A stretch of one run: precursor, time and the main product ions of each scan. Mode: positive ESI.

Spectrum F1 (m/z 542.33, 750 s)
mz[84.14]=6 | mz[130.12]=28 | mz[147.14]=6 | mz[156.14]=17 | mz[173.13]=9 | mz[183.15]=6
mz[196.16]=29 | mz[210.17]=18 | mz[212.15]=41 | mz[226.16]=7 | mz[327.25]=14 | mz[345.25]=5
mz[524.32]=12 | mz[542.33]=100

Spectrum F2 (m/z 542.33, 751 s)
mz[84.13]=6 | mz[130.12]=25 | mz[147.14]=7 | mz[156.14]=19 | mz[173.13]=11 | mz[182.14]=7
mz[196.16]=31 | mz[210.17]=17 | mz[212.15]=44 | mz[226.16]=6 | mz[327.25]=9 | mz[345.25]=5
mz[524.32]=9 | mz[542.33]=100

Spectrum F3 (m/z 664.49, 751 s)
mz[81.16]=12 | mz[95.17]=18 | mz[109.18]=12 | mz[111.19]=6 | mz[123.19]=11 | mz[137.20]=6
mz[254.28]=5 | mz[268.29]=6 | mz[523.47]=100 | mz[664.49]=21

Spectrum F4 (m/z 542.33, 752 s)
mz[130.12]=6 | mz[156.14]=17 | mz[160.13]=5 | mz[173.13]=9 | mz[174.14]=4 | mz[182.14]=7
mz[196.16]=28 | mz[197.16]=4 | mz[210.17]=17 | mz[212.15]=40 | mz[226.16]=5 | mz[346.23]=4
mz[524.32]=10 | mz[542.33]=100

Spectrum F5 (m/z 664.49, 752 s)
mz[81.16]=12 | mz[95.17]=20 | mz[97.18]=11 | mz[109.18]=15 | mz[111.19]=9 | mz[123.19]=11
mz[137.20]=7 | mz[254.28]=6 | mz[523.47]=100 | mz[664.49]=25

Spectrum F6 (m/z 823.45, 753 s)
mz[263.19]=5 | mz[743.43]=54 | mz[761.44]=100 | mz[779.45]=16 | mz[805.43]=47 | mz[823.44]=47

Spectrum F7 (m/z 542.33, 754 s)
mz[105.15]=4 | mz[130.12]=4 | mz[156.14]=18 | mz[160.13]=5 | mz[173.13]=9 | mz[174.14]=5
mz[182.14]=8 | mz[196.16]=31 | mz[210.17]=18 | mz[212.15]=44 | mz[226.16]=6 | mz[346.23]=4
mz[524.32]=10 | mz[542.33]=100

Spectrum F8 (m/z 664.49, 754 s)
mz[81.16]=13 | mz[95.17]=22 | mz[97.18]=9 | mz[109.18]=16 | mz[111.19]=8 | mz[123.19]=11
mz[137.20]=7 | mz[268.29]=6 | mz[523.47]=100 | mz[664.49]=24

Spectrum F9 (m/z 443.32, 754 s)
mz[81.16]=5 | mz[93.16]=10 | mz[107.16]=6 | mz[111.16]=29 | mz[121.17]=8 | mz[139.14]=53
mz[149.12]=15 | mz[167.12]=100 | mz[317.23]=4 | mz[425.31]=15 | mz[443.32]=94

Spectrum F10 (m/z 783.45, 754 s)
mz[109.14]=32 | mz[123.15]=30 | mz[125.16]=20 | mz[137.12]=72 | mz[139.14]=22 | mz[151.13]=23
mz[153.11]=19 | mz[179.15]=34 | mz[263.19]=100 | mz[331.21]=35 | mz[407.22]=23 | mz[625.37]=21
mz[721.45]=27 | mz[783.45]=32

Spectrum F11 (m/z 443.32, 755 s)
mz[93.16]=9 | mz[95.17]=8 | mz[107.16]=6 | mz[111.16]=31 | mz[121.17]=6 | mz[135.18]=5
mz[139.14]=51 | mz[149.12]=14 | mz[149.19]=4 | mz[167.12]=100 | mz[317.23]=4 | mz[425.31]=11
mz[443.32]=77

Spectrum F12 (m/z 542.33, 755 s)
mz[105.15]=4 | mz[133.17]=3 | mz[156.14]=20 | mz[173.13]=10 | mz[174.14]=6 | mz[182.14]=8
mz[194.14]=7 | mz[196.16]=22 | mz[208.15]=4 | mz[210.17]=15 | mz[212.15]=31 | mz[226.16]=8
mz[524.32]=5 | mz[542.33]=100

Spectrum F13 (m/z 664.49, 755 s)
mz[81.16]=10 | mz[95.17]=18 | mz[97.18]=10 | mz[109.18]=15 | mz[111.19]=6 | mz[123.19]=10
mz[137.20]=7 | mz[254.28]=6 | mz[523.47]=100 | mz[664.49]=27

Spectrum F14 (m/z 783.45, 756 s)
mz[109.14]=24 | mz[123.15]=30 | mz[137.12]=65 | mz[139.14]=20 | mz[149.15]=23 | mz[179.15]=26
mz[263.19]=100 | mz[331.21]=35 | mz[407.22]=20 | mz[625.37]=17 | mz[657.40]=16 | mz[689.42]=16
mz[721.45]=24 | mz[783.45]=28

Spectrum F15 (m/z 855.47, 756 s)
mz[551.51]=6 | mz[775.46]=6 | mz[793.47]=100 | mz[811.48]=11 | mz[837.46]=6 | mz[855.47]=47

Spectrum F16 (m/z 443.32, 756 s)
mz[83.10]=4 | mz[93.15]=10 | mz[107.16]=6 | mz[111.16]=32 | mz[121.14]=6 | mz[133.17]=5
mz[139.14]=53 | mz[149.12]=15 | mz[167.12]=100 | mz[425.31]=10 | mz[443.32]=83

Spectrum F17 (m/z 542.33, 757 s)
mz[105.15]=4 | mz[119.16]=5 | mz[156.14]=19 | mz[172.13]=10 | mz[174.14]=6 | mz[182.14]=6
mz[194.14]=6 | mz[196.16]=18 | mz[208.15]=4 | mz[210.17]=12 | mz[212.15]=28 | mz[226.16]=8
mz[322.20]=3 | mz[542.33]=100

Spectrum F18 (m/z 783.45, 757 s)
mz[109.14]=25 | mz[123.15]=24 | mz[137.12]=68 | mz[139.14]=24 | mz[149.15]=19 | mz[151.13]=18
mz[153.11]=18 | mz[179.16]=24 | mz[263.19]=100 | mz[331.21]=36 | mz[407.22]=22 | mz[625.37]=17
mz[721.45]=28 | mz[783.45]=27

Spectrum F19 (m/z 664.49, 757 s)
mz[81.16]=12 | mz[95.17]=21 | mz[97.18]=9 | mz[109.18]=14 | mz[118.16]=12 | mz[137.20]=6
mz[254.28]=6 | mz[523.47]=100 | mz[664.49]=25

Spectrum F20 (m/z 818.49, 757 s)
mz[71.15]=17 | mz[109.18]=17 | mz[123.15]=23 | mz[137.12]=54 | mz[139.14]=26 | mz[149.15]=17
mz[179.15]=34 | mz[247.16]=16 | mz[263.19]=100 | mz[331.21]=43 | mz[756.48]=81 | mz[761.44]=79
mz[800.47]=36 | mz[818.48]=93

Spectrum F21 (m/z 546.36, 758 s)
mz[106.14]=28 | mz[119.16]=13 | mz[130.13]=79 | mz[132.15]=18 | mz[134.12]=100 | mz[144.14]=21
mz[145.16]=15 | mz[148.13]=19 | mz[157.16]=14 | mz[159.17]=12 | mz[172.13]=22 | mz[319.26]=17
mz[468.33]=13 | mz[510.34]=19

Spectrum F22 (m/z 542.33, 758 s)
mz[119.16]=6 | mz[130.13]=8 | mz[134.12]=8 | mz[156.14]=20 | mz[172.13]=10 | mz[173.13]=7
mz[174.14]=7 | mz[182.14]=5 | mz[194.14]=6 | mz[196.16]=17 | mz[210.17]=11 | mz[212.15]=27
mz[226.16]=10 | mz[542.33]=100

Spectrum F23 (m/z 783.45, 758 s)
mz[109.14]=26 | mz[123.15]=29 | mz[137.12]=69 | mz[139.14]=24 | mz[149.15]=23 | mz[153.11]=17
mz[179.16]=27 | mz[263.19]=100 | mz[331.21]=35 | mz[363.23]=18 | mz[407.22]=22 | mz[657.40]=18
mz[721.45]=25 | mz[783.45]=27

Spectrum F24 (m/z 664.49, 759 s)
mz[81.16]=11 | mz[95.17]=20 | mz[97.18]=11 | mz[109.18]=15 | mz[118.16]=50 | mz[123.19]=10
mz[137.20]=6 | mz[254.28]=6 | mz[299.28]=4 | mz[523.47]=100 | mz[664.49]=26

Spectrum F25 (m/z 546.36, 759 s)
mz[106.14]=28 | mz[119.16]=14 | mz[130.13]=77 | mz[132.15]=17 | mz[134.12]=100 | mz[144.14]=22
mz[145.16]=15 | mz[148.13]=19 | mz[157.16]=13 | mz[172.13]=21 | mz[280.20]=12 | mz[319.26]=16
mz[468.33]=13 | mz[510.34]=20

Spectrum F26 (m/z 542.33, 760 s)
mz[106.14]=9 | mz[119.16]=8 | mz[130.13]=26 | mz[134.12]=32 | mz[144.14]=8 | mz[156.14]=23
mz[172.13]=16 | mz[173.13]=8 | mz[174.14]=7 | mz[196.16]=20 | mz[210.17]=15 | mz[212.15]=28
mz[226.16]=10 | mz[542.33]=100

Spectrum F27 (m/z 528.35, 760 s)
mz[95.17]=16 | mz[106.14]=27 | mz[130.13]=100 | mz[132.15]=20 | mz[134.12]=89 | mz[144.14]=19
mz[148.13]=15 | mz[157.16]=16 | mz[172.13]=29 | mz[186.14]=52 | mz[198.17]=16 | mz[319.26]=15
mz[510.34]=44 | mz[528.35]=70

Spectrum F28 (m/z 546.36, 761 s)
mz[106.14]=27 | mz[107.16]=11 | mz[119.16]=14 | mz[130.13]=77 | mz[132.15]=17 | mz[134.12]=100
mz[144.14]=22 | mz[148.13]=19 | mz[157.16]=13 | mz[159.17]=11 | mz[172.13]=23 | mz[319.26]=15
mz[468.33]=12 | mz[510.34]=17

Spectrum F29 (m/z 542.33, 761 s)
mz[105.15]=11 | mz[119.16]=10 | mz[130.13]=36 | mz[134.12]=41 | mz[144.14]=10 | mz[148.14]=9
mz[156.14]=29 | mz[172.13]=20 | mz[174.14]=10 | mz[196.16]=24 | mz[210.17]=17 | mz[212.15]=28
mz[226.16]=11 | mz[542.33]=100

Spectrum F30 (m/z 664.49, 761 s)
mz[81.16]=11 | mz[95.17]=19 | mz[97.18]=10 | mz[109.18]=12 | mz[111.19]=7 | mz[118.16]=23
mz[123.19]=9 | mz[137.20]=8 | mz[254.28]=6 | mz[299.28]=4 | mz[523.48]=100 | mz[664.49]=25

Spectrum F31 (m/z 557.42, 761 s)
mz[84.14]=32 | mz[97.16]=8 | mz[98.14]=60 | mz[115.16]=76 | mz[130.12]=53 | mz[144.13]=71
mz[161.15]=100 | mz[187.12]=7 | mz[327.25]=16 | mz[341.26]=28 | mz[355.28]=80 | mz[373.28]=36
mz[557.42]=81

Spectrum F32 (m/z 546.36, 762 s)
mz[95.17]=13 | mz[106.14]=27 | mz[119.16]=16 | mz[130.13]=80 | mz[132.15]=17 | mz[134.12]=100
mz[144.14]=23 | mz[148.13]=17 | mz[157.16]=12 | mz[172.13]=23 | mz[319.26]=16 | mz[468.33]=12
mz[510.34]=15 | mz[546.49]=24

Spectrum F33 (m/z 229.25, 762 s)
mz[71.19]=9 | mz[85.19]=16 | mz[89.15]=13 | mz[95.17]=6 | mz[97.18]=7 | mz[103.16]=16
mz[117.16]=6 | mz[125.16]=5 | mz[135.18]=4 | mz[187.22]=5 | mz[229.25]=100

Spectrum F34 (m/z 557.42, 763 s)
mz[84.14]=31 | mz[97.16]=8 | mz[98.14]=68 | mz[115.16]=81 | mz[130.12]=67 | mz[144.13]=76
mz[161.15]=100 | mz[187.12]=8 | mz[323.25]=13 | mz[341.26]=98 | mz[355.27]=36 | mz[359.27]=46
mz[373.28]=17 | mz[557.42]=95

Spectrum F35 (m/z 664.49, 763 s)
mz[81.16]=9 | mz[83.18]=7 | mz[85.19]=7 | mz[95.17]=18 | mz[97.18]=9 | mz[109.18]=12
mz[111.19]=7 | mz[118.16]=10 | mz[123.19]=9 | mz[137.20]=6 | mz[254.28]=5 | mz[268.29]=5
mz[523.48]=100 | mz[664.49]=24

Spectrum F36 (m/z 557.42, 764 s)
mz[84.14]=26 | mz[97.16]=7 | mz[98.14]=54 | mz[115.16]=63 | mz[130.12]=53 | mz[144.13]=59
mz[161.15]=80 | mz[163.20]=7 | mz[181.21]=9 | mz[323.25]=11 | mz[341.26]=100 | mz[355.27]=7
mz[359.27]=44 | mz[557.42]=67

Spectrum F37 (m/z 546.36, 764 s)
mz[95.17]=12 | mz[106.14]=26 | mz[107.16]=12 | mz[119.16]=15 | mz[130.13]=77 | mz[132.15]=14
mz[134.12]=100 | mz[144.14]=19 | mz[148.13]=17 | mz[157.16]=15 | mz[172.13]=24 | mz[319.26]=14
mz[510.34]=16 | mz[546.49]=53

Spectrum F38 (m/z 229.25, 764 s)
mz[71.19]=13 | mz[81.16]=5 | mz[85.19]=18 | mz[95.17]=8 | mz[97.18]=6 | mz[103.15]=13
mz[109.18]=4 | mz[117.16]=4 | mz[139.17]=5 | mz[191.22]=5 | mz[229.25]=100

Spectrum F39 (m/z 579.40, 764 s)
mz[137.13]=11 | mz[152.09]=4 | mz[165.12]=5 | mz[183.12]=12 | mz[239.19]=3 | mz[304.21]=4
mz[332.20]=11 | mz[363.24]=48 | mz[377.25]=3 | mz[418.34]=3 | mz[437.33]=7 | mz[520.36]=6
mz[548.36]=3 | mz[579.40]=100

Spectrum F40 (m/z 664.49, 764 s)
mz[81.16]=9 | mz[83.18]=6 | mz[95.17]=19 | mz[97.18]=8 | mz[109.18]=12 | mz[111.19]=6
mz[123.19]=8 | mz[137.20]=7 | mz[254.28]=6 | mz[268.29]=5 | mz[523.47]=100 | mz[664.49]=25

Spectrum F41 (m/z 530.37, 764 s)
mz[93.16]=10 | mz[105.15]=11 | mz[133.17]=9 | mz[156.14]=28 | mz[160.13]=12 | mz[172.13]=24
mz[174.14]=11 | mz[182.14]=7 | mz[194.14]=8 | mz[196.16]=28 | mz[212.15]=42 | mz[226.16]=9
mz[512.36]=37 | mz[530.37]=100

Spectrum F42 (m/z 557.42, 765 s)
mz[84.14]=30 | mz[97.16]=10 | mz[98.14]=61 | mz[115.16]=72 | mz[130.12]=60 | mz[144.13]=66
mz[161.15]=94 | mz[163.20]=9 | mz[181.21]=10 | mz[198.23]=8 | mz[323.25]=11 | mz[341.26]=100
mz[359.27]=46 | mz[557.42]=71

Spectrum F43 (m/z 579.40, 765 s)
mz[137.13]=11 | mz[165.12]=5 | mz[183.12]=13 | mz[332.20]=10 | mz[363.24]=44 | mz[437.33]=6
mz[520.36]=6 | mz[579.40]=100

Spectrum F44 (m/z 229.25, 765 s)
mz[71.19]=10 | mz[85.19]=18 | mz[103.15]=15 | mz[117.16]=6 | mz[139.17]=5 | mz[229.25]=100

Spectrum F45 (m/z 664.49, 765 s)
mz[81.16]=10 | mz[83.18]=8 | mz[95.17]=20 | mz[97.18]=10 | mz[109.18]=12 | mz[111.19]=7
mz[123.19]=10 | mz[137.20]=6 | mz[254.28]=6 | mz[268.29]=5 | mz[523.47]=100 | mz[664.49]=25

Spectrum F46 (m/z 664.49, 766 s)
mz[81.16]=14 | mz[95.17]=26 | mz[97.18]=11 | mz[109.18]=18 | mz[111.19]=10 | mz[123.19]=12
mz[137.20]=9 | mz[254.28]=7 | mz[268.29]=6 | mz[299.28]=4 | mz[523.47]=100 | mz[664.49]=27

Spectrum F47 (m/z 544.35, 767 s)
mz[95.17]=6 | mz[119.16]=6 | mz[130.13]=9 | mz[134.12]=17 | mz[156.14]=19 | mz[172.13]=33
mz[174.14]=10 | mz[194.14]=6 | mz[196.16]=16 | mz[212.15]=34 | mz[226.16]=8 | mz[508.32]=6
mz[526.33]=14 | mz[544.34]=100

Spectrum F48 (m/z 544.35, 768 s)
mz[130.13]=7 | mz[134.13]=9 | mz[156.14]=20 | mz[168.13]=5 | mz[172.13]=31 | mz[174.14]=10
mz[182.14]=6 | mz[194.14]=7 | mz[196.16]=16 | mz[210.17]=11 | mz[212.15]=35 | mz[226.16]=10
mz[526.33]=13 | mz[544.34]=100

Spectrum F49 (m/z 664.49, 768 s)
mz[71.19]=5 | mz[81.16]=9 | mz[95.17]=22 | mz[97.18]=8 | mz[109.18]=13 | mz[111.19]=7
mz[123.19]=10 | mz[137.20]=8 | mz[254.28]=6 | mz[268.29]=6 | mz[299.28]=4 | mz[523.47]=100
mz[664.49]=23

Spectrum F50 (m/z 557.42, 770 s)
mz[84.14]=29 | mz[98.14]=38 | mz[115.16]=43 | mz[121.17]=4 | mz[130.12]=91 | mz[144.13]=46
mz[161.15]=58 | mz[163.20]=6 | mz[181.21]=7 | mz[198.23]=5 | mz[323.25]=10 | mz[341.26]=100
mz[359.27]=40 | mz[557.42]=58

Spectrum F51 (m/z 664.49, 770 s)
mz[81.16]=11 | mz[95.17]=20 | mz[97.18]=9 | mz[109.18]=13 | mz[111.19]=7 | mz[123.19]=11
mz[137.20]=7 | mz[254.28]=6 | mz[523.47]=100 | mz[664.49]=24

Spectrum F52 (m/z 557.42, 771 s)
mz[83.15]=4 | mz[84.14]=25 | mz[98.14]=10 | mz[101.15]=10 | mz[115.16]=12 | mz[130.12]=100
mz[147.14]=24 | mz[161.15]=16 | mz[195.22]=5 | mz[212.24]=6 | mz[324.24]=8 | mz[341.26]=59
mz[359.27]=27 | mz[557.42]=32

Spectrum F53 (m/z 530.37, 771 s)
mz[93.15]=10 | mz[107.16]=10 | mz[156.14]=28 | mz[172.13]=21 | mz[174.14]=12 | mz[182.14]=10
mz[196.16]=25 | mz[210.17]=17 | mz[212.15]=46 | mz[226.16]=14 | mz[322.20]=14 | mz[494.35]=14
mz[512.35]=100 | mz[530.36]=47

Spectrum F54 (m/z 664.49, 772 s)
mz[81.16]=10 | mz[95.17]=18 | mz[97.18]=8 | mz[109.18]=15 | mz[123.19]=10 | mz[137.20]=7
mz[254.28]=5 | mz[268.29]=5 | mz[523.47]=100 | mz[664.49]=26

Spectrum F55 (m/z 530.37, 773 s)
mz[93.16]=10 | mz[107.16]=7 | mz[156.14]=21 | mz[172.13]=16 | mz[174.14]=9 | mz[182.14]=7
mz[196.16]=20 | mz[210.17]=16 | mz[212.15]=41 | mz[226.16]=11 | mz[322.20]=13 | mz[494.35]=13
mz[512.36]=100 | mz[530.36]=26

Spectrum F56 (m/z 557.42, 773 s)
mz[83.15]=5 | mz[84.14]=26 | mz[101.15]=10 | mz[130.12]=100 | mz[147.14]=24 | mz[161.15]=5
mz[195.22]=6 | mz[212.24]=6 | mz[324.24]=8 | mz[327.25]=9 | mz[341.26]=45 | mz[355.27]=6
mz[359.27]=22 | mz[557.42]=26

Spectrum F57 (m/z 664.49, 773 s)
mz[81.16]=13 | mz[95.17]=18 | mz[97.18]=9 | mz[109.18]=12 | mz[111.19]=7 | mz[123.19]=10
mz[137.20]=7 | mz[254.28]=5 | mz[268.29]=6 | mz[285.27]=4 | mz[523.47]=100 | mz[664.49]=27

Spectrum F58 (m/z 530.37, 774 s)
mz[93.15]=11 | mz[107.16]=11 | mz[156.14]=23 | mz[172.13]=18 | mz[174.14]=10 | mz[182.14]=8
mz[196.16]=22 | mz[210.17]=18 | mz[212.15]=45 | mz[226.16]=12 | mz[322.20]=12 | mz[494.35]=13
mz[512.36]=100 | mz[530.36]=25

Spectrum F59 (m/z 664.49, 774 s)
mz[81.16]=11 | mz[95.17]=17 | mz[97.18]=9 | mz[109.18]=11 | mz[111.19]=6 | mz[123.19]=9
mz[137.20]=6 | mz[254.28]=6 | mz[268.29]=4 | mz[299.28]=4 | mz[523.47]=100 | mz[664.49]=25

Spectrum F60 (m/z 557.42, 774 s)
mz[84.14]=23 | mz[101.15]=10 | mz[130.12]=100 | mz[147.14]=23 | mz[177.21]=4 | mz[195.22]=8
mz[324.24]=7 | mz[341.26]=46 | mz[359.27]=22 | mz[557.42]=25

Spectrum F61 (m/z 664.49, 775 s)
mz[81.16]=12 | mz[95.17]=24 | mz[97.18]=12 | mz[109.18]=18 | mz[111.19]=9 | mz[123.19]=12
mz[137.20]=9 | mz[254.28]=6 | mz[285.27]=4 | mz[523.48]=100 | mz[664.49]=26

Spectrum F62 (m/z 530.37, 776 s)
mz[93.16]=12 | mz[107.16]=9 | mz[135.18]=9 | mz[145.16]=7 | mz[156.14]=18 | mz[172.13]=20
mz[174.14]=14 | mz[196.16]=20 | mz[210.17]=16 | mz[212.15]=40 | mz[226.16]=12 | mz[494.35]=12
mz[512.36]=100 | mz[530.37]=20

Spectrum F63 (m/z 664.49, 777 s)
mz[81.16]=10 | mz[83.18]=8 | mz[95.17]=17 | mz[97.18]=9 | mz[109.18]=12 | mz[111.19]=6
mz[123.19]=9 | mz[137.20]=6 | mz[254.28]=5 | mz[268.29]=5 | mz[523.48]=100 | mz[664.49]=26

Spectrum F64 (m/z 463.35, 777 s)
mz[81.16]=24 | mz[93.16]=28 | mz[95.17]=44 | mz[107.16]=39 | mz[109.18]=37 | mz[113.13]=34
mz[121.17]=35 | mz[133.17]=25 | mz[135.18]=36 | mz[149.19]=28 | mz[361.33]=65 | mz[395.31]=19
mz[413.32]=100 | mz[445.34]=63

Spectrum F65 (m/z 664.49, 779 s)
mz[81.16]=11 | mz[95.17]=18 | mz[97.18]=9 | mz[109.18]=11 | mz[111.19]=6 | mz[123.19]=9
mz[137.20]=6 | mz[254.28]=5 | mz[299.28]=4 | mz[523.48]=100 | mz[664.49]=23

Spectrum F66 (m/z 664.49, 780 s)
mz[71.19]=6 | mz[81.16]=14 | mz[83.18]=10 | mz[95.17]=23 | mz[97.18]=12 | mz[109.18]=18
mz[111.19]=9 | mz[123.19]=11 | mz[137.20]=7 | mz[254.28]=8 | mz[268.29]=5 | mz[523.47]=100
mz[664.49]=23

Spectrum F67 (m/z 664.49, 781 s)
mz[81.16]=14 | mz[83.18]=11 | mz[85.19]=11 | mz[95.17]=24 | mz[97.18]=12 | mz[109.18]=17
mz[111.19]=10 | mz[123.19]=12 | mz[137.20]=9 | mz[254.28]=7 | mz[268.29]=7 | mz[299.28]=4
mz[523.47]=100 | mz[664.49]=25

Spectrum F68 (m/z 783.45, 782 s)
mz[99.13]=15 | mz[109.14]=33 | mz[123.15]=30 | mz[125.16]=20 | mz[137.12]=75 | mz[139.14]=20
mz[149.15]=26 | mz[153.11]=23 | mz[179.16]=37 | mz[193.17]=15 | mz[263.19]=100 | mz[331.21]=49
mz[363.23]=18 | mz[783.45]=31

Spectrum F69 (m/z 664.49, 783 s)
mz[81.16]=9 | mz[95.17]=18 | mz[97.18]=10 | mz[109.18]=13 | mz[111.19]=7 | mz[123.19]=10
mz[137.20]=8 | mz[254.28]=6 | mz[268.29]=5 | mz[523.47]=100 | mz[664.49]=23

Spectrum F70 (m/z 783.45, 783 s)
mz[109.14]=26 | mz[123.15]=33 | mz[137.12]=78 | mz[139.14]=20 | mz[149.15]=21 | mz[151.13]=17
mz[153.11]=16 | mz[179.15]=36 | mz[263.19]=100 | mz[331.21]=56 | mz[363.23]=24 | mz[407.22]=18
mz[625.37]=14 | mz[783.45]=23

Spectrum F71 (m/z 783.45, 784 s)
mz[109.14]=23 | mz[123.15]=29 | mz[125.16]=14 | mz[137.12]=79 | mz[139.14]=19 | mz[149.15]=23
mz[153.11]=17 | mz[179.15]=37 | mz[263.19]=100 | mz[331.21]=56 | mz[363.23]=27 | mz[407.22]=16
mz[439.24]=13 | mz[783.45]=22

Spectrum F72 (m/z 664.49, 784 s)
mz[81.16]=10 | mz[95.17]=21 | mz[97.18]=9 | mz[109.18]=15 | mz[111.19]=7 | mz[123.19]=9
mz[137.20]=6 | mz[254.28]=5 | mz[268.29]=6 | mz[299.28]=4 | mz[343.28]=14 | mz[523.47]=100
mz[664.49]=27

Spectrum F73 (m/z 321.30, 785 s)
mz[81.16]=46 | mz[95.17]=73 | mz[107.16]=59 | mz[109.18]=100 | mz[113.17]=13 | mz[121.17]=60
mz[135.18]=27 | mz[149.19]=15 | mz[175.20]=23 | mz[177.21]=9 | mz[217.23]=9 | mz[249.25]=13
mz[303.29]=73 | mz[321.30]=29

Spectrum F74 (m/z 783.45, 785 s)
mz[71.15]=13 | mz[99.13]=13 | mz[109.18]=21 | mz[123.15]=29 | mz[137.12]=70 | mz[139.14]=17
mz[149.15]=23 | mz[151.13]=13 | mz[153.11]=15 | mz[179.16]=35 | mz[263.19]=100 | mz[331.21]=52
mz[363.23]=24 | mz[783.45]=21

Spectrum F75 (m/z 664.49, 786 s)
mz[81.16]=10 | mz[83.18]=7 | mz[85.19]=8 | mz[95.17]=20 | mz[97.18]=10 | mz[109.18]=14
mz[111.19]=6 | mz[123.19]=10 | mz[137.20]=7 | mz[254.28]=6 | mz[268.29]=4 | mz[343.28]=5
mz[523.47]=100 | mz[664.49]=25

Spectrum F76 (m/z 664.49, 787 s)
mz[71.19]=7 | mz[81.16]=13 | mz[83.18]=11 | mz[85.19]=11 | mz[95.17]=25 | mz[97.18]=12
mz[109.18]=17 | mz[111.19]=9 | mz[123.19]=13 | mz[137.20]=9 | mz[254.28]=7 | mz[268.29]=6
mz[523.47]=100 | mz[664.49]=24

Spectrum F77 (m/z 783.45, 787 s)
mz[109.18]=22 | mz[123.15]=29 | mz[135.14]=15 | mz[137.12]=75 | mz[139.14]=25 | mz[149.15]=24
mz[153.11]=18 | mz[179.15]=33 | mz[263.19]=100 | mz[331.21]=50 | mz[363.23]=20 | mz[407.22]=19
mz[721.45]=19 | mz[783.45]=24

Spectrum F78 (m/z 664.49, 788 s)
mz[71.19]=7 | mz[81.16]=14 | mz[83.18]=11 | mz[85.19]=11 | mz[95.17]=24 | mz[97.18]=10
mz[109.18]=17 | mz[111.19]=8 | mz[123.19]=12 | mz[137.20]=9 | mz[254.28]=7 | mz[268.29]=6
mz[523.47]=100 | mz[664.49]=23

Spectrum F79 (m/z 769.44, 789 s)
mz[109.14]=29 | mz[123.15]=15 | mz[125.16]=20 | mz[137.12]=55 | mz[139.14]=20 | mz[149.15]=19
mz[153.11]=13 | mz[165.14]=15 | mz[263.19]=100 | mz[317.20]=17 | mz[407.25]=12 | mz[643.38]=20
mz[675.41]=12 | mz[769.43]=13

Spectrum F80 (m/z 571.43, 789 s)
mz[84.14]=29 | mz[97.16]=10 | mz[98.14]=59 | mz[115.16]=77 | mz[130.12]=58 | mz[144.13]=73
mz[161.15]=100 | mz[177.21]=6 | mz[195.22]=6 | mz[212.24]=8 | mz[341.26]=19 | mz[355.27]=82
mz[373.28]=35 | mz[571.43]=77

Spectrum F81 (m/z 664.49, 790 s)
mz[81.16]=10 | mz[83.18]=8 | mz[85.19]=9 | mz[95.17]=21 | mz[97.18]=9 | mz[109.18]=14
mz[123.19]=11 | mz[137.20]=8 | mz[254.28]=6 | mz[268.29]=5 | mz[523.47]=100 | mz[664.49]=25

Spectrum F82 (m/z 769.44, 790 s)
mz[109.14]=31 | mz[123.15]=18 | mz[125.16]=20 | mz[137.12]=59 | mz[139.14]=21 | mz[149.15]=17
mz[153.11]=19 | mz[165.14]=15 | mz[245.18]=14 | mz[263.19]=100 | mz[317.20]=17 | mz[393.20]=12
mz[579.33]=12 | mz[643.38]=19

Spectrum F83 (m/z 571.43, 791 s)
mz[84.14]=33 | mz[97.16]=11 | mz[98.14]=66 | mz[115.16]=78 | mz[130.12]=61 | mz[144.13]=71
mz[161.15]=100 | mz[195.22]=7 | mz[337.27]=10 | mz[341.26]=22 | mz[355.27]=85 | mz[359.27]=11
mz[373.28]=38 | mz[571.43]=75

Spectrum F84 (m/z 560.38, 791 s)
mz[156.14]=19 | mz[172.13]=12 | mz[174.14]=14 | mz[182.14]=5 | mz[194.14]=5 | mz[196.16]=15
mz[210.17]=11 | mz[212.15]=24 | mz[226.16]=9 | mz[294.21]=5 | mz[360.25]=5 | mz[510.34]=10
mz[528.35]=5 | mz[560.37]=100

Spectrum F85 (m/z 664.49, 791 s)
mz[81.16]=8 | mz[83.18]=8 | mz[85.19]=8 | mz[95.17]=18 | mz[97.18]=8 | mz[109.18]=12
mz[123.19]=8 | mz[137.20]=5 | mz[254.28]=5 | mz[268.29]=4 | mz[523.47]=100 | mz[664.49]=23

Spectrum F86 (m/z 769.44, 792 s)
mz[109.14]=28 | mz[123.15]=21 | mz[125.16]=23 | mz[137.12]=55 | mz[139.14]=24 | mz[149.15]=22
mz[153.11]=17 | mz[165.14]=14 | mz[263.19]=100 | mz[317.20]=22 | mz[579.33]=15 | mz[643.39]=20
mz[675.40]=13 | mz[769.43]=14

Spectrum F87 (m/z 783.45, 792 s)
mz[109.18]=26 | mz[123.15]=31 | mz[125.16]=18 | mz[137.12]=69 | mz[139.14]=21 | mz[149.15]=25
mz[151.13]=23 | mz[153.11]=21 | mz[179.15]=30 | mz[263.19]=100 | mz[331.21]=34 | mz[407.22]=26
mz[721.45]=28 | mz[783.45]=31

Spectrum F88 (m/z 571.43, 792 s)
mz[84.14]=31 | mz[97.16]=10 | mz[98.14]=70 | mz[115.16]=77 | mz[116.16]=5 | mz[130.12]=64
mz[144.13]=71 | mz[161.15]=100 | mz[212.24]=6 | mz[341.26]=16 | mz[355.27]=75 | mz[359.27]=10
mz[373.28]=33 | mz[571.43]=71

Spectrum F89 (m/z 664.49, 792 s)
mz[81.16]=10 | mz[83.18]=7 | mz[95.17]=19 | mz[97.18]=9 | mz[109.18]=14 | mz[111.19]=6
mz[123.19]=9 | mz[137.20]=6 | mz[254.28]=6 | mz[268.29]=4 | mz[523.47]=100 | mz[664.49]=22

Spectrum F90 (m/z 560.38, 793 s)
mz[93.15]=4 | mz[119.16]=4 | mz[156.14]=19 | mz[168.13]=4 | mz[172.13]=13 | mz[174.14]=13
mz[182.14]=6 | mz[196.16]=13 | mz[210.17]=14 | mz[212.15]=28 | mz[226.16]=11 | mz[294.21]=6
mz[510.34]=7 | mz[560.37]=100

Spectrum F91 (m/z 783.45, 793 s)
mz[99.13]=16 | mz[109.18]=27 | mz[123.15]=28 | mz[125.16]=17 | mz[137.12]=66 | mz[139.14]=28
mz[149.15]=22 | mz[179.16]=29 | mz[263.19]=100 | mz[331.21]=37 | mz[363.23]=19 | mz[407.22]=23
mz[721.45]=26 | mz[783.45]=30

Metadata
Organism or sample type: Streptomyces sp.
Medium: R5A
Time: 6 days
Strain: SCSIO 001680 (strain 63)
Method: positive mode LC-MS/MS
Material: culture supernatant and cell pellet extract
Study: Streptomyces sp. SCSIO 001680 associated with nudibranch
